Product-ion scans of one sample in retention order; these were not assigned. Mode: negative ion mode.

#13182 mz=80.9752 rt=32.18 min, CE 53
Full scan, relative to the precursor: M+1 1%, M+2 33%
m/z	norm. int.
51.3742	79
55.3173	87
55.5443	78
67.1513	100
72.8598	79

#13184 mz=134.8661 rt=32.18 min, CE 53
m/z	norm. int.
64.0065	7
65.0146	22
66.0099	10
92.0261	62
99.9272	14
134.8667	100

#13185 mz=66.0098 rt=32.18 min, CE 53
m/z	norm. int.
62.4221	1
66.0098	100

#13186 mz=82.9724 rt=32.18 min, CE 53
m/z	norm. int.
52.7958	82
57.4398	99
68.8547	96
79.9058	100

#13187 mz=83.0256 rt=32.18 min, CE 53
m/z	norm. int.
54.4016	10
57.9053	9
59.0378	10
61.7150	13
64.2313	10
76.1802	11
83.0255	100

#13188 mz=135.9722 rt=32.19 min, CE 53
m/z	norm. int.
58.9266	6
61.9884	100
65.0152	7
91.9900	9
116.1358	8
135.9725	15

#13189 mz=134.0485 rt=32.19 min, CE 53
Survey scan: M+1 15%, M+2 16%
m/z	norm. int.
74.0498	33
90.0107	39
91.9898	62
91.9949	34
107.0380	43
134.0485	100

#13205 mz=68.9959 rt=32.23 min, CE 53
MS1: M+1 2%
m/z	norm. int.
57.1934	97
59.0055	89
59.1787	91
61.0228	100
66.6387	91

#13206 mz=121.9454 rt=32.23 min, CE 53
m/z	norm. int.
57.0098	3
61.9883	100
63.9926	3
91.9926	3

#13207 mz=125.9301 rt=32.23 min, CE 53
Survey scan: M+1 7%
m/z	norm. int.
53.6269	25
76.9262	29
77.5059	33
79.6195	27
91.9915	79
125.9306	100

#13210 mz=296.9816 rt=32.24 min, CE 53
m/z	norm. int.
68.9961	100
79.9580	30
91.9898	31
103.9577	27

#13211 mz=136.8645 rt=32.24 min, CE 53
m/z	norm. int.
65.9988	28
66.2541	19
71.4150	17
76.3719	15
98.2561	20
112.2675	17
136.8639	100

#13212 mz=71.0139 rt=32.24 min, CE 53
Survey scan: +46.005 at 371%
m/z	norm. int.
57.6264	13
62.3871	14
71.0140	100

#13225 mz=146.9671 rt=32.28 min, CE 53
m/z	norm. int.
61.9883	100

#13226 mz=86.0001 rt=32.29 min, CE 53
m/z	norm. int.
51.2403	5
52.9286	4
54.2553	4
54.3117	4
67.1999	5
72.4123	4
86.0002	100

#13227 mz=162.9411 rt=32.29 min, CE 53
m/z	norm. int.
60.0284	2
61.9884	100
91.9921	4

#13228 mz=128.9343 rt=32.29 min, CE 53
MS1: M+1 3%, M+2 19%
m/z	norm. int.
68.3544	12
84.9438	100
88.0266	14

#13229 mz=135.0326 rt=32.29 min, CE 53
m/z	norm. int.
65.0115	10
65.0145	50
66.0100	12
92.0260	100
112.0398	10
135.0327	45

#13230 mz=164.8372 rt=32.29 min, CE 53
m/z	norm. int.
61.9883	100
89.7982	44
102.1395	34

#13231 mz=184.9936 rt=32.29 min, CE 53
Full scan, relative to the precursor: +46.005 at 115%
m/z	norm. int.
68.9959	100
91.9887	34
91.9936	23
114.9918	26
116.0967	17

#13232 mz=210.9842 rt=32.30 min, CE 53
m/z	norm. int.
59.4927	70
61.7438	67
65.2172	68
66.8808	68
68.9960	100
89.2733	72
158.0255	70
172.2312	92

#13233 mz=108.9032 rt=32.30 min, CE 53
m/z	norm. int.
91.9916	100

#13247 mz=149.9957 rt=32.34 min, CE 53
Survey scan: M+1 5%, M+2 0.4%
m/z	norm. int.
52.3147	18
53.1342	20
58.1839	20
89.4861	21
106.0060	63
149.9958	100

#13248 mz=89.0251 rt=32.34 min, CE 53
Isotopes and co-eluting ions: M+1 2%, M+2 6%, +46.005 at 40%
m/z	norm. int.
53.9263	6
55.9166	5
87.0092	7
89.0252	100

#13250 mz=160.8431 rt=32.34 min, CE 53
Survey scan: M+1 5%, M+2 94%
m/z	norm. int.
50.3853	20
67.0305	22
84.6188	21
86.7071	32
111.6604	22
118.9584	27
160.8434	100

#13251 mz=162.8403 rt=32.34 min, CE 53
m/z	norm. int.
61.9883	100
70.9627	3
97.8960	3
148.9200	4
152.9750	4
162.8404	11

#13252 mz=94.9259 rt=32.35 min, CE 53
m/z	norm. int.
65.0597	62
84.9862	69
91.9920	91
94.9261	100

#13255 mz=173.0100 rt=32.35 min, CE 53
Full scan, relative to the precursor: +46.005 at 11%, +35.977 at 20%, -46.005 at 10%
m/z	norm. int.
53.8049	69
57.9426	73
67.9802	78
108.8730	100

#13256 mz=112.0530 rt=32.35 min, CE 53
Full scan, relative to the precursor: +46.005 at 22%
m/z	norm. int.
52.9386	33
55.8959	28
56.0424	31
112.0533	100

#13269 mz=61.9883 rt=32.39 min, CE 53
m/z	norm. int.
61.9884	100

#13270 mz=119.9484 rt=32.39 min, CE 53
m/z	norm. int.
61.9884	100

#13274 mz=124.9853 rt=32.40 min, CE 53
m/z	norm. int.
51.1991	3
55.5815	5
61.9884	100
64.8601	4
77.6444	4
91.9915	9
96.9612	10
115.3737	4
121.5193	5

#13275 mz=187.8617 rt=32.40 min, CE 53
m/z	norm. int.
61.9884	100
91.9902	27
95.9579	15
141.8694	35
159.8799	34
166.7921	16

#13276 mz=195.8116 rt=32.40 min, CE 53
m/z	norm. int.
51.9619	51
55.9564	63
61.9883	94
91.9919	76
160.8435	92
195.8110	100

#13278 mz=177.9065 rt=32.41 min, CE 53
m/z	norm. int.
61.9884	100
73.9795	14
91.9912	22
116.0029	18
161.9432	16

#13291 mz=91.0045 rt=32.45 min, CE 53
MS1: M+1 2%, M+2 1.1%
m/z	norm. int.
51.9020	69
53.9562	69
77.0840	100

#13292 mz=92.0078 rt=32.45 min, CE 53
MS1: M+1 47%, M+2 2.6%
m/z	norm. int.
51.5532	66
61.3476	76
83.5214	100

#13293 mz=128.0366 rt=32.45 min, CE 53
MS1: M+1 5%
m/z	norm. int.
51.6665	8
54.3463	9
91.9908	17
125.5302	12
128.0368	100

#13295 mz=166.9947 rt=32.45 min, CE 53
m/z	norm. int.
68.8512	15
68.9959	100
78.8102	18
87.7067	15
90.2070	16
91.9908	42
101.1939	20
114.5112	16
126.2902	18

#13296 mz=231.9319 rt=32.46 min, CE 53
m/z	norm. int.
55.0282	8
61.9884	100
91.9904	13
99.9272	23
101.8715	10
220.9451	9

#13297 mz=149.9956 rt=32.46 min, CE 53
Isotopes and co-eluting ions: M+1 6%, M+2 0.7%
m/z	norm. int.
83.8676	72
91.9895	100
91.9946	100
98.0099	83

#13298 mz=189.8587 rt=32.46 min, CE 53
m/z	norm. int.
61.9884	100
77.0360	16
91.9901	25
143.8665	26
161.8764	16

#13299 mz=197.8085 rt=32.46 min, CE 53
m/z	norm. int.
61.9884	89
68.9958	63
160.8443	41
162.8409	100

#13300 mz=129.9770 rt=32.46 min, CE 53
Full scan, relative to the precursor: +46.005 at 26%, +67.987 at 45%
m/z	norm. int.
50.8887	11
61.9883	100
62.3138	11
68.3539	12
100.8375	13
102.4111	12

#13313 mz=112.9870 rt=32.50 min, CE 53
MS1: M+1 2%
m/z	norm. int.
68.9958	100
112.9870	5

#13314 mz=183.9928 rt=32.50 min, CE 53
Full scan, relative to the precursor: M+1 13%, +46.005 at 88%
m/z	norm. int.
68.9959	100
69.9993	51
91.9916	8
112.9872	12
113.9904	25
115.9367	3

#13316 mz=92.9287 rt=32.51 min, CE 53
m/z	norm. int.
64.0068	33
65.0145	73
92.9290	100

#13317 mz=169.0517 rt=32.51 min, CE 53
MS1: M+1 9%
m/z	norm. int.
61.0319	39
83.0144	100
85.0300	46
103.8552	52
169.0532	68

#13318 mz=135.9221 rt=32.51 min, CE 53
m/z	norm. int.
61.9883	100
91.9922	13
131.1642	7

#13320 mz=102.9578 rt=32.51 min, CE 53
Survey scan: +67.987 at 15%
m/z	norm. int.
54.0466	46
59.0140	72
60.0287	50
61.9886	100
67.0068	66
94.1227	59
95.1060	68

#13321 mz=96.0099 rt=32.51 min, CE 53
m/z	norm. int.
50.0035	54
53.6465	12
58.3755	11
60.3698	12
62.4564	15
66.2625	14
68.0143	100
71.2175	15
73.5821	13
96.0107	25

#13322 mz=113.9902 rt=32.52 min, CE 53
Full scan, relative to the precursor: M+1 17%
m/z	norm. int.
50.5819	33
59.6821	38
68.9958	100
69.9992	58
75.3916	50
79.0955	40
86.7038	45

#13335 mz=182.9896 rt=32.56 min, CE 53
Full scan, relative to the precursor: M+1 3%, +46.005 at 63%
m/z	norm. int.
68.9959	100
112.9871	26

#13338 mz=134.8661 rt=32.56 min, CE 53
m/z	norm. int.
57.0468	5
65.0147	19
92.0262	47
99.9268	13
129.8256	7
134.8667	100

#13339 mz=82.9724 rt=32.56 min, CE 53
m/z	norm. int.
61.8234	100
64.8922	81
67.2161	87
75.7076	97

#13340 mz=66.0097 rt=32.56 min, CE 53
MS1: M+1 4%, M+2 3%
m/z	norm. int.
55.8717	1
59.2942	1
60.6000	1
66.0098	100

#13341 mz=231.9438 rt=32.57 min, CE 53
m/z	norm. int.
61.9883	100
91.9922	13
99.9269	14
152.1863	7
196.8148	7

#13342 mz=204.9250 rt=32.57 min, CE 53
m/z	norm. int.
61.9885	100
80.5055	9
158.9931	10
173.0428	10

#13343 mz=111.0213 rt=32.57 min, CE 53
m/z	norm. int.
75.3005	43
78.9597	100
79.9579	65
85.6058	39
90.1532	43
91.9922	58
104.6857	41

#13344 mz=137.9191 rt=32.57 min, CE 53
m/z	norm. int.
61.9884	100
65.9988	12
78.9982	14
79.9866	13
89.9781	13
128.1699	14

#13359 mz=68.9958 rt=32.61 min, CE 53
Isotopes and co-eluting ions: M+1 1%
m/z	norm. int.
50.7138	79
50.8910	86
53.1470	95
53.8222	88
59.5241	100
60.4544	89
61.0018	98
65.1963	83

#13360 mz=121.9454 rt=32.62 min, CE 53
m/z	norm. int.
55.6057	2
56.4843	3
61.9884	100
65.1890	2
68.0668	2
68.6233	3
71.6237	2
76.9152	3
77.1591	3
79.7863	3
85.3742	3
91.4913	3

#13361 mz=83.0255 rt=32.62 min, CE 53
m/z	norm. int.
50.5315	8
52.4355	10
54.4703	9
64.4438	9
75.8354	11
78.1562	10
83.0256	100

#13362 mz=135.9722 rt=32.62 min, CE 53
m/z	norm. int.
50.0279	5
61.9883	100
87.0678	6
91.9879	6
91.9928	10
103.9484	6
116.0929	5
135.9725	14

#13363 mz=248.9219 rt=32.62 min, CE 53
m/z	norm. int.
57.0469	27
61.9884	38
74.0262	33
80.0149	32
91.9904	36
99.9270	100

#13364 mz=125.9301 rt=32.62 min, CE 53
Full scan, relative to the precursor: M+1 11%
m/z	norm. int.
55.9591	41
65.9986	49
66.0963	40
85.0309	39
125.9303	100

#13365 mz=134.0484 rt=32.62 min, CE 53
m/z	norm. int.
62.9890	22
68.9214	23
91.9905	57
107.0380	36
134.0492	100

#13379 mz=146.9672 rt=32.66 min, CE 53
m/z	norm. int.
61.9884	100

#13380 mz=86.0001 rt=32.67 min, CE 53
m/z	norm. int.
53.6675	4
63.0998	7
86.0002	100

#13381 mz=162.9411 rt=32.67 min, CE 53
m/z	norm. int.
61.9884	100
83.0815	3
91.9896	3
95.0934	3

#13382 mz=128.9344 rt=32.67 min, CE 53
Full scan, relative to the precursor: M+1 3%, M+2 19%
m/z	norm. int.
79.2204	14
84.9436	100
109.3887	15

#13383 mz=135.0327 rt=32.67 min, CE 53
m/z	norm. int.
52.9955	11
65.0146	41
66.0099	27
92.0260	100
99.9268	20
135.0327	82

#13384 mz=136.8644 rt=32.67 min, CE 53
m/z	norm. int.
65.9986	29
79.9578	31
90.0247	23
91.9900	42
93.0360	29
136.8647	100

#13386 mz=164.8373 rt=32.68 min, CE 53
m/z	norm. int.
58.0474	32
61.9884	100
65.9984	36
91.9913	95
164.8370	63

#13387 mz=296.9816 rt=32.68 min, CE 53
m/z	norm. int.
68.9959	100
119.0522	35
126.0629	22
183.0129	32

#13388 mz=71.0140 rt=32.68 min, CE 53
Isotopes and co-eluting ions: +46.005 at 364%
m/z	norm. int.
54.8427	14
56.2052	14
64.4462	15
71.0140	100

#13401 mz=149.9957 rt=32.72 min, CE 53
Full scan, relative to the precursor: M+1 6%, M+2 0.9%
m/z	norm. int.
54.4071	17
60.6027	16
61.2737	17
106.0060	82
145.0069	21
145.5496	22
149.9957	100

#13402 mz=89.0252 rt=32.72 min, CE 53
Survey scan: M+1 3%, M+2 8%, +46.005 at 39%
m/z	norm. int.
54.1454	7
66.6196	6
71.1086	8
72.0574	8
77.8608	8
81.1049	6
82.5222	7
83.5610	7
89.0251	100

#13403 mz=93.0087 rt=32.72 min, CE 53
m/z	norm. int.
64.0067	27
65.0145	90
65.9985	24
93.0103	100

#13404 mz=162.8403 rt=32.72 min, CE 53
m/z	norm. int.
51.9914	2
61.9884	100
68.9739	3
91.9918	4
99.1294	3
162.8407	13

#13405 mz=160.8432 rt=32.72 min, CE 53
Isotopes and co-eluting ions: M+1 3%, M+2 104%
m/z	norm. int.
56.0509	18
106.6551	22
129.1660	22
160.8434	100

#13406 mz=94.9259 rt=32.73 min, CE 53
m/z	norm. int.
51.4499	48
57.1525	44
65.8777	49
74.8262	48
79.3642	57
83.7397	49
91.9903	100
94.9265	88

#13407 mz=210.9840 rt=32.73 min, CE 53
m/z	norm. int.
50.5522	54
52.1675	52
68.9961	100
74.0045	59
79.2927	69
82.5117	60
95.1110	78
107.6313	65
198.5673	71

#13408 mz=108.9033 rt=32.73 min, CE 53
m/z	norm. int.
59.6738	57
61.7218	76
91.9884	87
91.9938	100
104.1040	77

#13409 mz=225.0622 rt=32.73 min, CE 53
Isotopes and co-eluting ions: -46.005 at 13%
m/z	norm. int.
52.1340	53
52.7139	50
64.0413	52
67.4625	54
70.8549	53
83.5797	54
91.9933	100
96.7307	64
111.4716	59
138.7307	70
151.7278	69
203.1169	62

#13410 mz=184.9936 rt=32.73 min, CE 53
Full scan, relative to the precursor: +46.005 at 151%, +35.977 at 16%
m/z	norm. int.
64.7582	22
68.9959	100
83.8700	21
86.7081	21
91.9906	37
100.7174	26
107.6613	22
118.7776	23

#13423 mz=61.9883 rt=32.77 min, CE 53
m/z	norm. int.
61.9883	100

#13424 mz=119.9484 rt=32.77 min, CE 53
m/z	norm. int.
61.9883	100

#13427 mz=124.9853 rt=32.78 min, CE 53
m/z	norm. int.
55.9057	3
61.9883	100
75.0910	3
96.9610	11
109.8648	4

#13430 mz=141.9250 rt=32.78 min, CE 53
m/z	norm. int.
62.3432	18
63.7646	19
99.9271	100
105.2739	20
109.9356	32

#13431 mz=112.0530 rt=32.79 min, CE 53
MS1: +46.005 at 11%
m/z	norm. int.
52.2401	27
59.6605	28
64.8808	29
65.3103	25
66.1068	27
70.9301	33
74.5116	36
86.7254	30
91.9909	41
112.0535	100

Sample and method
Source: Mus musculus
Acquired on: Thermo Q Exactive Orbitrap
Study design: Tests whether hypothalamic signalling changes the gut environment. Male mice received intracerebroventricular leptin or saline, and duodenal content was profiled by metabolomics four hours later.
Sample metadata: time: 4 h after injection; treatment: vehicle (saline); material: duodenum intestinal content; treatment group: Vehicle; chromatography: HILIC; Merck SeQuant ZIC-HILIC (150 x 2.1 mm, 5 µm)
Title: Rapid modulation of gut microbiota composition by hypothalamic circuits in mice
